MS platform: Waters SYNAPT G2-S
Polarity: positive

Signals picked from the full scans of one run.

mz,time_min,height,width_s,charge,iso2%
341.177,6.61,5.0e2,6,-,-
164.127,6.63,5.7e2,6,-,-
550.616,6.65,4.6e2,10,-,-
910.253,6.66,5.7e2,6,-,-
214.250,6.67,9.1e2,17,-,-
710.197,6.67,7.0e2,12,-,-
312.223,6.67,5.3e2,9,-,-
516.533,6.67,5.1e2,5,-,-
409.175,6.67,4.5e2,9,-,-
516.236,6.67,5.1e2,5,-,-
258.276,6.67,8.1e2,15,-,-
304.081,6.67,7.8e2,18,-,-
128.069,6.67,7.5e2,5,-,-
984.243,6.67,6.7e2,2,-,-
272.092,6.67,6.5e2,9,-,-
390.163,6.67,6.2e2,17,-,-
338.140,6.68,5.2e2,16,-,-
400.138,6.68,5.1e2,12,-,-
388.389,6.68,4.9e2,5,-,-
297.141,6.68,4.7e2,10,-,-
1058.279,6.69,8.3e2,10,1,-
375.091,6.69,5.0e2,8,-,-
163.040,6.69,4.7e2,15,-,-
768.241,6.69,6.3e2,11,-,-
766.256,6.69,5.5e2,8,-,-
170.080,6.69,4.6e2,3,-,-
275.101,6.71,5.9e2,9,-,-
241.269,6.71,7.1e2,32,-,-
275.093,6.71,6.6e2,7,-,-
268.260,6.71,5.1e2,3,-,-
166.084,6.71,6.9e2,8,-,-
211.142,6.71,5.2e2,33,-,-
225.121,6.71,4.5e2,9,-,-
180.101,6.72,8.8e2,16,-,-
359.123,6.72,6.7e2,10,-,-
332.404,6.72,5.3e2,4,-,-
461.199,6.72,4.9e2,2,-,-
183.082,6.72,6.1e2,17,-,-
344.110,6.72,6.0e2,5,-,-
312.226,6.72,4.9e2,5,-,-
